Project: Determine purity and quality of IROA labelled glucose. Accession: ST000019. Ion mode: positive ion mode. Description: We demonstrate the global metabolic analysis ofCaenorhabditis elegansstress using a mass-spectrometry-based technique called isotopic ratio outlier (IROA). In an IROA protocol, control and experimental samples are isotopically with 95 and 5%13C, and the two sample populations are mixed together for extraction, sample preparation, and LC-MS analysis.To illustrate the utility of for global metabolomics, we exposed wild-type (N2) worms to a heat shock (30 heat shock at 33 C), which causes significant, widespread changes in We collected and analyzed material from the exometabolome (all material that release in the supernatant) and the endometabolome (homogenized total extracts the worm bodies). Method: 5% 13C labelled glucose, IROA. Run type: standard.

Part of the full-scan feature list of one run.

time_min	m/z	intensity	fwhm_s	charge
3.34	133.064	3.2e5	5	-
3.34	89.045	3.1e5	9	-
3.34	206.064	2.1e5	6	-
3.34	205.107	1.5e5	2	-
3.35	118.049	2.8e5	185	-
3.35	271.263	1.5e5	9	-
3.35	133.086	1.5e5	14	-
3.35	159.117	1.3e5	5	-
3.36	151.063	2.9e5	8	-
3.36	91.025	2.1e5	17	-
3.36	184.486	1.7e5	5	-
3.36	519.139	1.6e5	8	-
3.36	209.154	1.6e5	9	-
3.36	151.019	1.6e5	5	-
3.36	176.073	1.5e5	5	-
3.36	101.024	1.3e5	1	-
3.37	154.061	7.6e5	171	-
3.37	196.045	1.8e5	79	-
3.37	151.078	1.7e5	11	-
3.37	208.944	1.5e5	11	-
3.37	197.075	1.4e5	4	-
3.37	142.991	1.3e5	3	-
3.38	108.039	2.2e5	14	-
3.38	169.047	1.7e5	5	-
3.38	249.185	1.4e5	5	-
3.38	184.072	1.4e5	7	-
3.38	253.143	1.4e5	3	-
3.39	100.039	3.6e5	5	-
3.39	253.032	1.5e5	4	-
3.39	112.121	1.5e5	3	-
3.39	218.139	1.4e5	12	-
3.39	126.956	1.6e5	25	-
3.39	233.153	1.3e5	3	-
3.40	229.216	1.6e5	21	-
3.41	151.089	2.3e5	22	-
3.41	161.044	2.0e5	105	-
3.41	87.526	1.7e5	9	-
3.41	89.051	1.5e5	4	-
3.41	139.531	1.3e5	4	-
3.41	117.074	1.3e5	3	-
3.42	197.059	1.5e5	2	-
3.42	143.143	2.3e5	161	-
3.42	712.235	1.7e5	11	-
3.42	151.019	1.3e5	6	-
3.43	437.346	3.7e5	302	-
3.43	223.094	1.8e5	24	-
3.43	142.123	1.7e5	5	-
3.43	169.086	1.4e5	2	-
3.43	140.115	1.4e5	4	-
3.43	152.115	1.3e5	5	-
3.44	151.050	2.2e5	20	-
3.44	217.159	1.8e5	18	-
3.44	211.077	1.6e5	14	-
3.44	133.075	1.6e5	4	-
3.45	184.100	1.6e5	40	-
3.45	89.045	1.5e5	4	-
3.45	145.086	1.5e5	6	-
3.45	142.991	1.4e5	4	-
3.45	148.060	1.3e5	2	-
3.46	133.043	1.7e5	4	-
3.46	123.035	1.8e5	25	-
3.46	101.024	1.3e5	5	-
3.47	205.195	1.7e5	42	-
3.47	112.076	1.6e5	4	-
3.47	236.222	1.6e5	13	-
3.47	299.126	1.6e5	24	-
3.47	89.033	1.5e5	3	-
3.47	151.064	2.7e5	12	-
3.47	176.073	1.6e5	5	-
3.47	190.090	1.5e5	16	-
3.48	180.159	1.0e6	234	-
3.48	262.238	5.7e5	128	-
3.48	115.112	4.8e5	221	-
3.48	126.990	1.5e5	12	-
3.48	131.107	1.3e5	4	-
3.48	105.034	1.3e5	3	-
3.48	271.263	1.5e5	17	-
3.48	146.039	1.3e5	2	-
3.48	106.992	1.3e5	5	-
3.48	112.121	1.3e5	4	-
3.48	233.153	1.3e5	4	-
3.49	100.040	4.0e5	6	-
3.49	124.039	1.9e5	96	-
3.49	136.038	1.5e5	5	-
3.49	237.185	1.5e5	2	-
3.50	133.064	3.1e5	4	-
3.50	176.013	2.8e5	268	-
3.50	164.115	1.9e5	36	-
3.50	133.075	1.7e5	5	-
3.50	89.051	1.7e5	5	-
3.50	89.045	1.5e5	1	-
3.50	182.962	1.3e5	4	-
3.52	100.040	3.3e5	3	-
3.52	89.045	1.7e5	4	-
3.52	133.055	1.6e5	5	-
3.52	142.123	1.3e5	2	-
3.52	198.079	2.0e5	157	-
3.52	205.107	1.7e5	4	-
3.52	217.003	1.4e5	3	-
3.52	163.940	1.4e5	6	-
3.53	186.076	1.3e5	2	-
3.53	179.040	1.3e5	4	-
3.54	87.526	1.6e5	3	-
3.54	116.534	1.4e5	8	-
3.54	100.040	3.5e5	4	-
3.54	133.064	3.1e5	3	-
3.54	519.139	1.7e5	22	-
3.54	224.044	1.5e5	5	-
3.54	124.076	1.4e5	6	-
3.55	97.008	1.6e5	5	-
3.55	413.266	1.6e5	2	-
3.55	102.049	1.4e5	9	-
3.55	201.008	1.7e5	22	-
3.55	257.147	1.6e5	19	-
3.56	233.153	1.5e5	4	-
3.56	105.026	2.0e5	12	-
3.56	142.123	1.4e5	5	-
3.56	148.060	1.3e5	4	-
3.57	112.121	1.4e5	3	-
3.57	206.064	1.8e5	9	-
3.58	96.021	1.8e5	6	-
3.58	138.136	1.7e5	16	-
3.58	101.024	1.3e5	3	-
3.58	593.158	1.3e5	7	-
3.59	151.064	3.0e5	10	-
3.59	208.944	1.4e5	5	-
3.59	145.086	1.4e5	3	-
3.59	133.043	1.3e5	3	-
3.59	209.154	1.6e5	7	-
3.59	217.003	1.5e5	3	-
3.59	190.090	1.4e5	2	-
3.60	203.107	2.2e5	135	-
3.60	169.047	1.9e5	8	-
3.60	146.072	1.7e5	17	-
3.61	128.071	1.5e5	3	-
3.61	163.940	1.3e5	2	-
3.61	100.040	3.2e5	6	-
3.61	179.040	1.4e5	5	-
3.61	237.185	1.3e5	5	-
3.62	211.077	1.5e5	15	-
3.62	90.018	1.4e5	9	-
3.62	207.985	1.4e5	3	-
3.62	205.107	1.4e5	8	-
3.62	151.020	1.4e5	24	-
3.62	152.115	1.3e5	4	-
3.63	133.064	3.3e5	5	-
3.63	262.165	1.9e5	48	-
3.63	105.037	8.1e5	64	-
3.64	284.153	1.7e5	41	-
3.64	133.075	1.5e5	9	-
3.64	162.051	1.4e5	4	-
3.65	133.064	3.3e5	4	-
3.65	133.043	1.7e5	5	-
3.65	133.086	1.6e5	27	-
3.66	151.064	2.2e5	10	-
3.66	324.217	1.4e5	10	-
3.67	194.175	4.4e5	130	-
3.67	169.159	1.8e5	53	-
3.67	202.988	1.7e5	61	-
3.67	140.115	1.3e5	14	-
3.68	136.039	1.8e5	9	-
3.68	712.235	1.6e5	11	-
3.68	102.055	1.5e5	4	-
3.68	208.944	1.3e5	4	-
3.69	111.528	1.7e5	6	-
3.69	100.040	3.6e5	5	-
3.69	151.089	1.9e5	8	-
3.70	100.033	2.8e5	172	-
3.70	197.059	1.6e5	6	-
3.70	169.086	1.4e5	22	-
3.70	145.059	1.4e5	2	-
3.70	126.990	1.3e5	4	-
3.70	145.086	1.3e5	4	-
3.71	133.064	3.3e5	4	-
3.71	88.048	1.8e5	3	-
3.71	201.008	1.6e5	38	-
3.71	185.983	1.4e5	8	-
3.71	112.112	1.3e5	11	-
3.72	122.547	1.4e5	4	-
3.72	223.109	1.3e5	8	-
3.72	179.040	1.9e5	3	-
3.72	81.015	1.6e5	4	-
3.73	148.019	5.1e5	253	-
3.74	151.064	2.5e5	7	-
3.74	177.128	1.6e5	2	-
3.74	163.097	1.6e5	14	-
3.74	114.055	1.5e5	6	-
3.74	186.076	1.5e5	6	-
3.74	174.984	1.3e5	2	-
3.74	90.977	1.4e5	6	-
3.74	128.071	1.4e5	5	-
3.75	100.040	3.2e5	4	-
3.75	133.064	2.9e5	3	-
3.75	413.266	1.5e5	7	-
3.75	196.154	1.3e5	8	-
3.75	196.008	1.4e5	2	-
3.76	136.035	1.3e5	4	-
3.76	236.222	1.8e5	21	-
3.76	249.185	1.7e5	53	-
3.76	217.003	1.7e5	31	-
3.76	152.016	1.5e5	7	-
3.76	128.082	1.4e5	3	-
3.76	198.097	1.4e5	5	-
3.76	121.029	1.4e5	4	-
3.76	102.055	1.3e5	2	-
3.77	83.537	1.9e5	39	-
3.77	229.216	1.6e5	13	-
3.77	108.039	1.4e5	15	-
3.78	100.040	3.5e5	6	-
3.78	175.131	1.7e5	58	-
3.78	184.486	1.4e5	2	-
3.79	176.073	1.6e5	15	-
3.79	169.047	1.4e5	3	-
3.79	324.217	1.6e5	4	-
3.80	151.064	2.6e5	10	-
3.80	82.023	1.6e5	3	-
3.81	83.038	1.8e5	31	-
3.81	112.076	1.4e5	10	-
3.81	133.064	3.1e5	2	-
3.81	142.123	1.4e5	9	-
3.81	207.985	1.3e5	7	-
3.82	197.075	1.4e5	9	-
3.82	126.990	1.4e5	3	-
3.82	167.029	1.3e5	4	-
3.82	225.097	1.7e5	61	-
3.82	519.139	1.5e5	12	-
3.82	271.263	1.4e5	11	-
3.83	145.086	1.6e5	6	-
3.83	224.044	1.6e5	5	-
3.83	111.528	1.5e5	2	-
3.83	146.137	1.4e5	8	-
3.83	112.120	1.3e5	3	-
3.83	174.984	1.3e5	7	-
3.83	136.038	1.4e5	7	-
3.84	152.115	1.3e5	2	-
3.84	299.126	1.7e5	8	-
3.84	209.154	1.7e5	15	-
3.84	227.086	1.3e5	7	-
3.85	133.064	3.2e5	4	-
3.85	158.977	2.4e5	215	-
3.85	140.115	1.6e5	8	-
3.85	211.077	1.5e5	9	-
3.85	198.097	1.4e5	3	-
3.85	218.139	1.3e5	9	-
3.85	100.040	3.1e5	7	-
3.85	151.089	2.1e5	16	-
3.85	99.014	2.1e5	26	-
3.85	109.029	1.6e5	5	-
3.86	126.956	1.7e5	14	-
3.86	206.064	1.6e5	3	-
3.86	131.033	1.4e5	6	-
3.86	102.055	1.3e5	6	-
3.86	138.136	1.3e5	16	-
3.86	87.005	1.3e5	2	-
3.87	257.147	2.0e5	72	-
3.87	184.100	1.5e5	33	-
3.87	185.983	1.4e5	4	-
3.88	151.064	2.5e5	11	-
3.88	196.008	1.3e5	6	-
3.88	413.266	1.3e5	4	-
3.89	162.051	1.5e5	4	-
3.89	197.154	1.3e5	3	-
3.89	105.055	1.3e5	3	-
3.89	121.029	1.3e5	7	-
3.89	133.075	1.4e5	6	-
3.89	116.972	1.3e5	5	-
3.89	82.066	1.3e5	4	-
3.90	157.981	1.4e5	4	-
3.90	179.040	1.3e5	7	-
3.91	151.064	2.4e5	13	-
3.91	81.015	1.7e5	13	-
3.91	190.090	1.6e5	25	-
3.91	142.123	1.5e5	2	-
3.92	122.028	1.8e5	8	-
3.92	164.115	1.6e5	16	-
3.92	196.008	1.6e5	1	-
3.92	207.985	1.4e5	4	-
3.92	84.089	1.3e5	5	-
3.92	133.064	2.8e5	2	-
3.93	217.159	1.6e5	18	-
3.93	77.999	1.3e5	4	-
3.94	151.065	2.0e5	4	-
3.94	82.023	1.5e5	5	-
3.95	218.139	1.4e5	3	-
3.95	223.094	1.3e5	4	-
3.95	112.112	1.3e5	5	-
3.95	133.064	2.4e5	3	-
3.96	198.097	1.7e5	3	-
3.96	133.055	1.6e5	3	-
3.96	105.055	1.3e5	6	-
3.96	136.038	1.3e5	2	-
3.96	194.111	1.3e5	4	-
3.97	109.522	1.6e5	2	-
3.98	156.552	1.3e5	4	-
3.98	233.153	1.3e5	5	-
3.98	153.030	2.3e5	12	-
3.98	205.195	1.3e5	2	-
3.99	100.079	1.3e5	5	-
4.00	137.091	1.5e5	30	-
4.00	207.985	1.3e5	6	-
4.01	100.040	2.9e5	2	-
4.01	91.025	2.0e5	101	-
4.01	104.034	1.5e5	2	-
4.01	184.486	1.8e5	11	-
4.01	143.070	1.6e5	114	-
4.01	209.981	1.4e5	5	-
4.02	151.076	2.0e5	31	-
4.02	161.044	1.5e5	8	-
4.02	114.055	1.4e5	4	-
4.02	136.035	1.5e5	9	-
4.03	185.983	1.5e5	7	-
4.03	237.185	1.5e5	3	-
4.03	179.040	1.5e5	20	-
4.03	159.138	1.4e5	3	-
4.03	199.997	7.3e5	287	-
4.03	151.078	1.5e5	15	-
4.03	102.055	1.5e5	8	-
4.04	133.064	2.9e5	7	-
4.04	99.014	2.7e5	4	-
4.04	154.998	2.5e5	250	-
4.04	151.050	2.3e5	20	-
4.04	133.043	1.8e5	10	-
4.04	209.154	1.7e5	19	-
4.04	227.086	1.5e5	10	-
4.04	111.528	1.4e5	1	-
4.04	108.081	1.3e5	4	-
4.04	171.085	1.5e5	2	-
4.04	128.071	1.3e5	6	-
4.04	145.059	1.3e5	9	-
4.04	253.143	1.3e5	6	-
4.05	133.086	1.4e5	2	-
4.05	152.115	1.3e5	8	-
4.06	155.975	1.5e5	11	-
4.06	93.070	1.3e5	3	-
4.06	99.014	3.3e5	3	-
4.06	112.076	1.6e5	3	-
4.06	167.056	1.6e5	6	-
4.06	162.051	1.4e5	14	-
4.06	231.975	1.3e5	5	-
4.07	211.077	1.5e5	14	-
4.08	299.126	1.3e5	7	-
4.09	102.055	2.0e5	8	-
4.09	123.035	1.9e5	36	-
4.09	129.979	1.3e5	4	-
4.09	205.195	1.3e5	10	-
4.09	237.185	1.4e5	8	-
4.09	206.064	1.4e5	5	-
4.10	100.079	1.7e5	3	-
4.10	78.055	1.4e5	3	-
4.10	156.552	1.4e5	6	-
4.10	133.055	1.3e5	6	-
4.10	162.002	2.4e5	308	-
4.10	146.072	1.6e5	18	-
4.10	90.977	1.6e5	15	-
4.10	105.055	1.4e5	4	-
4.10	169.998	1.4e5	4	-
4.11	159.138	1.3e5	4	-
4.12	88.024	1.0e6	4	-
4.12	519.139	1.6e5	8	-
4.12	102.536	5.1e5	19	-
4.12	133.064	2.9e5	4	-
4.12	145.086	1.6e5	23	-
4.12	253.143	1.3e5	5	-
4.13	236.222	1.4e5	12	-
4.13	112.112	1.4e5	5	-
4.13	217.159	1.5e5	4	-
4.13	233.153	1.5e5	4	-
4.16	99.014	3.4e5	4	-
4.16	133.064	2.7e5	3	-
4.16	114.055	1.4e5	4	-
4.16	112.076	1.3e5	4	-
4.17	186.076	1.4e5	4	-
4.17	112.121	1.4e5	6	-
4.17	90.018	1.3e5	2	-
4.17	126.956	1.5e5	9	-
4.17	156.552	1.4e5	2	-
4.18	105.070	1.5e5	6	-
4.18	152.115	1.4e5	6	-
4.18	133.086	1.4e5	14	-
4.19	82.538	1.0e6	312	-
4.19	90.507	1.7e5	8	-
4.19	207.985	1.5e5	14	-
4.19	99.014	3.3e5	3	-
4.19	231.975	1.4e5	2	-
4.20	163.965	1.3e5	7	-
4.21	99.014	3.4e5	2	-
4.22	126.972	1.3e5	2	-
4.22	217.003	1.3e5	5	-
4.22	217.159	1.5e5	5	-
4.22	105.055	1.3e5	7	-
4.23	151.064	2.3e5	12	-
4.23	102.055	1.3e5	8	-
4.23	151.050	1.9e5	23	-
4.24	88.024	9.8e5	3	-
4.24	133.064	2.9e5	12	-
4.24	83.536	2.6e5	24	-
4.24	176.073	1.6e5	25	-
4.24	185.984	1.5e5	11	-
4.24	205.090	1.3e5	6	-
4.25	142.123	1.9e5	33	-
